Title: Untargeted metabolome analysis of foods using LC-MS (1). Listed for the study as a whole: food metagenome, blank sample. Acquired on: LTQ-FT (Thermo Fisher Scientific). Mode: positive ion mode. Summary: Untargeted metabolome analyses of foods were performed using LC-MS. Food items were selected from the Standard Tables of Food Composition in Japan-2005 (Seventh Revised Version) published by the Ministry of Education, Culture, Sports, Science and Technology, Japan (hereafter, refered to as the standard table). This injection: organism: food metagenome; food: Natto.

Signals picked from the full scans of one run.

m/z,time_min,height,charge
517.305,46.43,1.6e5,-
429.305,46.43,1.6e5,-
481.245,46.43,1.5e5,-
866.542,46.48,1.0e6,-
848.587,46.48,9.8e5,1
545.309,46.48,6.3e5,-
358.234,46.48,3.3e5,-
553.298,46.48,3.1e5,-
548.347,46.48,2.0e5,-
540.376,46.55,1.1e6,1
547.145,46.55,9.7e5,-
848.886,46.55,4.3e5,2
912.986,46.55,4.0e5,-
524.215,46.55,3.7e5,-
567.136,46.55,3.3e5,1
537.125,46.55,2.2e5,-
626.357,46.55,2.1e5,-
519.210,46.55,1.5e5,-
520.323,46.55,1.3e5,-
542.391,46.62,9.4e5,-
909.020,46.62,5.6e5,-
751.909,46.62,5.5e5,-
908.530,46.62,5.0e5,-
751.662,46.62,3.4e5,2
693.968,46.62,3.2e5,-
607.021,46.62,3.0e5,-
493.299,46.62,2.9e5,-
1020.489,46.62,2.4e5,-
673.216,46.62,1.5e5,-
748.395,46.69,5.1e5,-
693.767,46.69,4.3e5,-
587.319,46.69,4.3e5,-
798.676,46.69,3.7e5,-
693.567,46.69,3.5e5,-
843.385,46.69,3.2e5,1
748.643,46.69,3.2e5,-
1043.563,46.69,2.7e5,-
638.940,46.69,2.6e5,-
693.362,46.69,2.3e5,-
1207.605,46.69,2.1e5,-
1087.557,46.69,2.0e5,-
604.333,46.69,1.6e5,-
659.549,46.69,1.4e5,-
208.097,46.69,1.4e5,-
863.456,46.77,6.2e5,1
489.308,46.77,5.4e5,-
603.307,46.77,4.6e5,-
774.429,46.77,3.0e5,-
959.674,46.77,1.9e5,-
747.085,46.77,1.8e5,-
754.471,46.84,1.3e6,1
537.276,46.84,6.5e5,-
1088.044,46.84,5.3e5,2
1267.641,46.84,4.6e5,-
414.296,46.84,4.3e5,-
1468.779,46.84,3.7e5,-
610.327,46.84,3.4e5,-
725.696,46.84,3.4e5,3
694.367,46.84,1.8e5,-
539.284,46.84,1.3e5,-
639.156,46.90,1.2e6,1
975.515,46.90,5.1e5,1
764.421,46.90,3.2e5,-
434.264,46.90,1.7e5,-
606.686,46.96,8.9e5,-
718.452,46.96,7.3e5,-
726.477,46.96,4.0e5,-
749.402,46.96,2.1e5,-
539.291,46.96,1.6e5,-
612.304,47.02,9.7e5,1
609.146,47.02,7.1e5,-
743.326,47.02,6.1e5,-
679.313,47.02,4.3e5,-
463.292,47.02,4.1e5,-
548.346,47.02,1.6e5,-
1122.333,47.02,1.5e5,-
641.552,47.08,4.1e5,-
641.953,47.08,3.2e5,-
641.752,47.08,2.7e5,-
562.654,47.08,2.7e5,-
801.942,47.08,2.6e5,-
802.192,47.08,2.3e5,-
721.393,47.08,1.9e5,-
696.579,47.15,6.7e5,-
696.379,47.15,6.6e5,-
869.973,47.15,5.6e5,-
661.761,47.15,5.2e5,-
661.962,47.15,5.0e5,-
449.276,47.15,4.8e5,-
662.163,47.15,3.9e5,-
827.202,47.15,3.4e5,-
542.297,47.15,2.8e5,-
870.479,47.15,2.6e5,-
750.383,47.15,2.1e5,-
962.508,47.15,1.5e5,-
665.283,47.22,9.2e5,1
1223.625,47.22,8.1e5,1
696.180,47.22,6.4e5,-
919.622,47.22,5.8e5,-
870.224,47.22,5.2e5,-
